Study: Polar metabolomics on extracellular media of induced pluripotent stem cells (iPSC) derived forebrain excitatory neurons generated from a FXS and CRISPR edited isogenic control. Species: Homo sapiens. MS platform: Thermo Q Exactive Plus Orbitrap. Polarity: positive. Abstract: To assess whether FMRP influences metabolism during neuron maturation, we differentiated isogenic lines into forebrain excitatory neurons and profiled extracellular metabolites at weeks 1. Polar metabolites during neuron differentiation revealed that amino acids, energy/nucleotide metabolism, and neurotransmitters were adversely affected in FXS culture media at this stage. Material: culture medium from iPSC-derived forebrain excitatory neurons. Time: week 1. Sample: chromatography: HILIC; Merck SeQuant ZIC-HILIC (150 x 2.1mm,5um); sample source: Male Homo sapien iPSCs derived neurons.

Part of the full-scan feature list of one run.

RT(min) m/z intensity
2.49 283.112 3.2e5
2.49 128.954 1.4e5
2.49 510.136 8.7e4
2.49 235.080 8.2e4
2.49 184.133 6.7e4
2.49 224.092 5.8e4
2.49 132.081 4.7e4
2.51 83.061 4.4e5
2.51 111.092 4.1e5
2.51 140.082 3.6e5
2.51 136.087 3.0e5
2.51 84.081 2.4e5
2.51 178.072 2.4e5
2.51 118.091 1.1e5
2.51 170.165 1.0e5
2.51 281.107 9.1e4
2.51 206.154 8.2e4
2.51 133.086 7.4e4
2.51 96.056 6.5e4
2.51 100.040 6.0e4
2.51 184.108 4.9e4
2.51 172.170 4.6e4
2.51 185.092 4.4e4
2.54 216.066 1.6e5
2.54 155.118 1.5e5
2.54 131.163 1.2e5
2.54 232.040 1.2e5
2.54 217.105 1.2e5
2.54 320.135 9.5e4
2.54 130.098 8.5e4
2.54 140.107 8.5e4
2.54 82.066 4.8e4
2.56 423.088 2.3e5
2.56 478.079 1.9e5
2.56 144.048 1.1e5
2.56 141.051 4.1e4
2.59 400.123 3.4e5
2.59 214.099 1.2e5
2.59 423.182 7.6e4
2.59 230.139 5.9e4
2.59 215.094 5.3e4
2.59 115.089 4.4e4
2.61 157.097 1.2e5
2.61 96.081 1.1e5
2.61 200.184 1.1e5
2.61 192.088 9.2e4
2.61 220.083 9.0e4
2.61 212.106 7.4e4
2.61 216.124 6.7e4
2.61 137.107 6.6e4
2.61 113.082 6.6e4
2.61 102.067 6.5e4
2.61 144.113 5.2e4
2.61 318.120 5.2e4
2.61 108.056 4.8e4
2.61 399.848 4.5e4
2.61 869.237 4.4e4
2.61 192.102 4.1e4
2.63 280.121 3.1e5
2.63 192.138 2.4e5
2.63 100.025 2.1e5
2.63 438.057 1.9e5
2.63 141.102 1.4e5
2.63 373.099 1.3e5
2.63 383.217 9.4e4
2.63 164.067 6.9e4
2.63 232.083 6.8e4
2.63 318.077 6.7e4
2.63 160.097 6.2e4
2.63 187.108 5.8e4
2.63 399.841 5.1e4
2.63 146.060 4.9e4
2.63 245.150 4.6e4
2.66 282.137 9.5e4
2.66 173.071 8.8e4
2.66 400.360 6.1e4
2.66 154.123 5.8e4
2.66 203.121 5.5e4
2.66 170.081 4.7e4
2.66 144.138 4.6e4
2.66 272.186 3.9e4
2.68 821.177 4.1e5
2.68 160.076 3.2e5
2.68 130.086 2.1e5
2.68 222.116 1.8e5
2.68 137.071 9.5e4
2.68 248.078 8.4e4
2.68 167.118 7.7e4
2.68 209.129 7.5e4
2.68 187.144 4.4e4
2.70 330.060 3.0e5
2.70 99.056 2.6e5
2.70 198.080 1.3e5
2.70 249.135 1.2e5
2.70 110.060 1.1e5
2.70 152.057 1.0e5
2.70 118.082 9.5e4
2.70 136.056 9.2e4
2.70 185.128 8.3e4
2.70 205.108 7.6e4
2.70 302.103 7.0e4
2.70 237.134 6.0e4
2.70 173.129 4.1e4
2.70 185.092 3.8e4
2.70 206.199 3.7e4
2.73 158.154 2.8e5
2.73 125.071 2.8e5
2.73 222.098 2.2e5
2.73 360.128 1.9e5
2.73 89.071 8.1e4
2.73 117.074 6.2e4
2.73 209.103 5.7e4
2.73 116.082 5.4e4
2.73 229.089 5.0e4
2.73 180.077 4.7e4
2.73 266.105 4.0e4
2.75 206.114 2.1e5
2.75 206.117 1.2e5
2.75 268.148 6.8e4
2.75 96.064 5.1e4
2.78 195.088 1.2e5
2.78 84.056 1.0e5
2.78 400.026 7.9e4
2.78 89.060 7.7e4
2.78 135.053 6.6e4
2.78 91.095 6.1e4
2.78 223.119 5.8e4
2.78 823.183 4.5e4
2.78 364.142 4.0e4
2.78 208.097 3.8e4
2.80 633.172 2.0e5
2.80 179.064 1.7e5
2.80 133.076 7.5e4
2.82 206.094 2.0e5
2.82 844.162 1.0e5
2.82 142.098 8.0e4
2.82 173.079 5.3e4
2.85 242.284 2.0e5
2.85 165.102 8.4e4
2.85 140.071 7.8e4
2.85 264.157 6.3e4
2.85 257.149 6.3e4
2.85 96.056 6.2e4
2.85 135.092 6.0e4
2.85 111.075 4.8e4
2.85 170.129 4.5e4
2.85 214.108 4.4e4
2.85 215.103 3.9e4
2.87 154.053 2.3e5
2.87 100.076 1.8e5
2.87 444.066 1.8e5
2.87 122.060 5.7e4
2.87 129.055 5.2e4
2.87 158.060 4.9e4
2.87 172.170 4.5e4
2.87 178.036 4.4e4
2.87 192.123 4.3e4
2.87 132.045 3.8e4
2.90 85.077 3.1e5
2.90 125.108 2.7e5
2.90 175.087 2.4e5
2.90 129.102 1.9e5
2.90 160.062 6.4e4
2.90 71.049 5.9e4
2.90 196.108 5.8e4
2.90 128.090 4.6e4
2.90 125.090 3.8e4
2.92 228.232 1.3e5
2.92 206.139 7.5e4
2.92 400.058 7.3e4
2.92 435.201 5.0e4
2.92 368.425 4.3e4
2.94 147.055 6.5e4
2.94 197.129 5.8e4
2.94 224.093 5.1e4
2.97 126.078 3.7e5
2.97 104.037 5.9e4
2.97 208.104 5.8e4
2.97 73.312 5.3e4
2.97 135.081 5.2e4
2.97 168.102 5.1e4
2.97 133.079 4.8e4
2.97 175.090 4.6e4
2.99 155.069 9.5e4
2.99 71.049 5.9e4
2.99 401.132 5.4e4
2.99 149.074 3.7e4
3.02 181.108 1.5e5
3.02 248.114 6.8e4
3.02 158.093 3.5e4
3.04 171.186 1.9e5
3.04 114.128 1.7e5
3.04 178.115 1.2e5
3.04 203.121 9.7e4
3.04 183.149 9.2e4
3.04 208.110 7.0e4
3.04 400.175 6.8e4
3.04 135.092 5.9e4
3.04 199.108 5.9e4
3.04 302.125 4.5e4
3.04 109.102 3.8e4
3.04 160.133 3.6e4
3.06 182.048 1.5e5
3.06 121.076 8.5e4
3.06 206.067 6.2e4
3.06 207.018 5.9e4
3.06 171.138 5.5e4
3.06 109.051 5.0e4
3.06 173.129 4.9e4
3.06 232.119 4.7e4
3.06 108.056 4.7e4
3.09 123.081 4.8e4
3.09 177.088 4.5e4
3.11 178.109 2.2e5
3.11 400.137 1.2e5
3.11 123.066 8.0e4
3.11 174.055 6.5e4
3.11 181.133 4.1e4
3.14 843.159 2.7e5
3.14 400.066 1.6e5
3.14 147.113 1.3e5
3.14 181.097 6.0e4
3.14 634.174 5.9e4
3.14 172.169 5.4e4
3.14 136.112 5.0e4
3.14 240.170 4.8e4
3.14 154.061 3.8e4
3.16 137.071 9.9e4
3.16 202.072 7.2e4
3.16 161.071 6.4e4
3.16 71.061 5.5e4
3.16 281.125 4.3e4
3.16 123.043 4.2e4
3.16 163.133 3.9e4
3.16 144.138 3.9e4
3.18 150.077 2.2e5
3.18 96.045 1.7e5
3.18 150.128 1.6e5
3.18 196.133 1.1e5
3.18 168.113 9.3e4
3.18 416.373 6.3e4
3.18 318.077 6.0e4
3.18 236.164 5.7e4
3.18 166.123 5.2e4
3.18 357.059 4.7e4
3.18 219.124 4.4e4
3.21 196.119 2.7e5
3.21 108.081 9.9e4
3.21 259.190 6.0e4
3.21 776.139 5.8e4
3.21 208.110 4.2e4
3.21 194.104 4.0e4
3.23 204.088 3.8e5
3.23 107.061 3.3e5
3.23 187.116 2.2e5
3.23 119.061 2.2e5
3.23 99.092 1.7e5
3.23 232.040 1.6e5
3.23 204.066 1.4e5
3.23 176.035 6.3e4
3.23 151.073 6.2e4
3.23 117.074 6.1e4
3.23 176.082 5.7e4
3.23 164.107 4.8e4
3.23 234.134 4.5e4
3.23 160.133 3.8e4
3.26 124.052 3.8e5
3.26 259.107 8.1e4
3.26 237.134 7.7e4
3.26 169.097 7.4e4
3.26 252.048 6.2e4
3.26 203.184 5.7e4
3.26 141.139 4.4e4
3.26 194.129 4.0e4
3.28 80.050 3.2e5
3.28 138.066 2.3e5
3.28 119.086 1.3e5
3.28 114.055 1.1e5
3.28 260.149 9.6e4
3.28 147.055 6.5e4
3.28 183.113 6.2e4
3.28 232.083 6.1e4
3.28 235.119 6.0e4
3.28 152.107 5.3e4
3.28 112.095 5.3e4
3.28 208.181 5.0e4
3.30 190.107 3.1e5
3.30 220.108 2.9e5
3.30 123.052 2.6e5
3.30 216.123 1.5e5
3.30 164.082 1.4e5
3.30 220.133 1.2e5
3.30 161.096 1.0e5
3.30 250.107 9.4e4
3.30 123.067 9.3e4
3.30 153.066 8.8e4
3.30 315.112 8.0e4
3.30 489.157 7.3e4
3.30 283.165 5.3e4
3.30 182.118 4.6e4
3.30 157.989 3.5e4
3.33 150.103 1.7e5
3.33 176.118 1.6e5
3.33 97.040 1.3e5
3.33 143.118 1.0e5
3.33 115.050 9.1e4
3.33 111.067 7.2e4
3.33 112.076 6.6e4
3.33 92.058 5.5e4
3.33 393.297 5.4e4
3.33 100.087 5.4e4
3.33 227.103 5.0e4
3.33 184.108 4.9e4
3.33 102.055 4.7e4
3.33 187.144 4.4e4
3.33 154.050 3.8e4
3.35 202.180 3.2e5
3.35 139.098 1.5e5
3.35 178.133 8.9e4
3.35 428.275 7.3e4
3.35 136.067 4.9e4
3.35 202.144 4.5e4
3.35 251.054 4.5e4
3.35 118.092 3.4e4
3.38 134.071 2.0e5
3.38 170.118 1.8e5
3.38 119.049 1.8e5
3.38 178.131 1.7e5
3.38 165.114 8.7e4
3.38 288.155 5.9e4
3.38 124.112 5.7e4
3.38 207.124 5.3e4
3.38 178.143 4.1e4
3.38 194.092 3.0e4
3.40 125.107 2.6e5
3.40 154.053 2.2e5
3.40 154.098 2.2e5
3.40 179.120 1.2e5
3.40 118.082 9.2e4
3.40 213.160 8.0e4
3.40 142.123 7.5e4
3.40 168.090 6.7e4
3.40 156.981 6.3e4
3.40 120.066 5.6e4
3.40 132.081 4.9e4
3.40 206.096 4.9e4
3.40 186.087 4.4e4
3.40 168.102 4.4e4
3.40 222.149 4.0e4
3.42 250.093 3.0e5
3.42 151.098 2.4e5
3.42 177.139 1.3e5
3.42 129.066 1.3e5
3.42 131.082 7.3e4
3.42 399.027 6.8e4
3.42 174.077 5.1e4
3.42 323.117 4.2e4
3.42 190.097 3.9e4
3.45 128.082 2.2e5
3.45 210.196 1.4e5
3.45 321.167 7.6e4
3.45 182.092 7.3e4
3.45 116.082 5.7e4
3.45 200.092 4.1e4
3.45 194.104 3.9e4
3.47 178.115 1.7e5
3.47 148.097 1.2e5
3.50 263.096 1.9e5
3.50 184.097 1.1e5
3.50 126.078 4.4e4
3.50 154.123 4.3e4
3.50 153.114 4.1e4
3.50 343.306 3.8e4
3.52 180.130 1.8e5
3.52 178.129 1.5e5
3.52 246.170 1.0e5
3.52 177.113 9.5e4
3.52 99.075 9.0e4
3.52 144.138 4.6e4
3.52 215.158 3.7e4
3.52 175.090 3.1e4
3.54 158.096 3.1e5
3.54 197.103 2.3e5
3.54 113.082 7.3e4
3.54 108.056 6.9e4
3.54 135.081 6.0e4
3.57 126.055 1.3e5
3.57 245.150 3.9e4
3.59 149.071 1.2e5
3.59 492.125 6.1e4
3.59 219.124 4.5e4
3.59 172.169 3.8e4
3.59 137.090 3.5e4
3.59 136.058 3.4e4
3.62 178.116 1.5e5
3.62 144.927 9.6e4
3.62 118.083 8.0e4
3.62 103.087 6.1e4
3.62 180.077 4.5e4
3.62 141.051 4.5e4
